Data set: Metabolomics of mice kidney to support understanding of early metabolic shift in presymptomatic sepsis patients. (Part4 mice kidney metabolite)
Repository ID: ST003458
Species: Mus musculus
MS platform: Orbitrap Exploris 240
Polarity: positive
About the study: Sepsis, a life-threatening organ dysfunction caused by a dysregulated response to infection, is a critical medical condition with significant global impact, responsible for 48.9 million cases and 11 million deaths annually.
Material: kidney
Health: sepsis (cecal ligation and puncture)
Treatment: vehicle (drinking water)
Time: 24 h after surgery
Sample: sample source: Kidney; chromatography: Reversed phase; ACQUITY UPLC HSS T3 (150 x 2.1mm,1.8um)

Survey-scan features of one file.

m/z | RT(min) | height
117.959 | 0.27 | 2.2e6
203.223 | 0.91 | 5.5e7
129.139 | 0.91 | 6.2e6
146.165 | 0.96 | 1.5e7
84.960 | 1.02 | 4.6e6
119.019 | 1.02 | 2.0e6
147.113 | 1.07 | 1.4e7
169.095 | 1.07 | 9.0e6
130.086 | 1.07 | 5.9e6
191.077 | 1.08 | 9.0e6
207.051 | 1.08 | 9.0e6
122.924 | 1.08 | 8.3e6
242.925 | 1.08 | 7.8e6
180.904 | 1.08 | 7.2e6
258.899 | 1.08 | 5.3e6
226.952 | 1.08 | 5.1e6
164.930 | 1.08 | 4.4e6
196.878 | 1.08 | 4.4e6
223.025 | 1.08 | 4.3e6
90.977 | 1.08 | 4.3e6
158.964 | 1.08 | 3.1e6
343.026 | 1.08 | 3.0e6
174.938 | 1.08 | 2.6e6
106.951 | 1.08 | 2.5e6
327.052 | 1.08 | 2.3e6
219.027 | 1.11 | 1.0e7
112.896 | 1.11 | 2.9e6
203.053 | 1.12 | 1.6e7
241.031 | 1.12 | 3.6e6
76.039 | 1.12 | 3.1e6
205.155 | 1.12 | 2.2e6
106.050 | 1.13 | 7.5e6
198.097 | 1.13 | 5.1e6
148.004 | 1.13 | 3.8e6
88.039 | 1.13 | 2.6e6
156.077 | 1.14 | 5.9e7
126.022 | 1.14 | 3.5e7
110.071 | 1.14 | 1.4e7
189.160 | 1.14 | 8.7e6
113.000 | 1.14 | 5.5e6
134.045 | 1.14 | 5.4e6
170.092 | 1.14 | 3.5e6
133.061 | 1.14 | 3.0e6
251.037 | 1.14 | 2.0e6
184.073 | 1.15 | 1.2e7
90.055 | 1.16 | 1.2e7
175.144 | 1.16 | 6.7e6
272.089 | 1.16 | 3.7e6
218.150 | 1.16 | 3.0e6
147.076 | 1.18 | 1.6e7
130.050 | 1.18 | 1.0e7
227.114 | 1.19 | 4.0e6
74.060 | 1.19 | 3.5e6
120.102 | 1.20 | 2.9e8
102.091 | 1.20 | 3.6e7
121.105 | 1.20 | 1.6e7
203.175 | 1.20 | 2.9e6
175.119 | 1.22 | 8.8e7
258.110 | 1.22 | 1.7e7
148.060 | 1.23 | 2.5e7
170.092 | 1.23 | 1.9e7
192.123 | 1.23 | 1.1e7
198.124 | 1.23 | 3.2e6
124.087 | 1.23 | 2.7e6
157.170 | 1.23 | 2.2e6
84.044 | 1.24 | 2.8e6
262.151 | 1.25 | 2.0e6
104.107 | 1.27 | 6.1e8
105.104 | 1.27 | 2.1e6
221.186 | 1.28 | 4.7e7
207.207 | 1.28 | 3.7e6
235.165 | 1.29 | 5.9e6
118.086 | 1.30 | 1.1e8
119.090 | 1.30 | 5.4e6
173.042 | 1.32 | 5.6e6
246.156 | 1.33 | 1.4e7
168.087 | 1.33 | 2.7e6
198.089 | 1.34 | 6.3e7
113.000 | 1.34 | 2.3e7
218.114 | 1.34 | 4.1e6
209.019 | 1.34 | 3.0e6
373.066 | 1.34 | 2.2e6
187.037 | 1.35 | 2.5e7
246.181 | 1.35 | 8.1e6
613.015 | 1.35 | 2.6e6
104.071 | 1.36 | 1.5e7
120.102 | 1.36 | 4.9e6
87.044 | 1.37 | 7.4e6
86.060 | 1.37 | 4.1e6
170.092 | 1.37 | 3.2e6
171.169 | 1.39 | 3.3e8
170.163 | 1.39 | 4.5e6
332.274 | 1.39 | 2.6e6
162.112 | 1.40 | 3.9e8
103.039 | 1.40 | 9.3e6
202.078 | 1.40 | 2.8e6
102.091 | 1.40 | 2.3e6
120.102 | 1.43 | 5.5e6
118.086 | 1.44 | 5.9e6
116.070 | 1.47 | 1.9e8
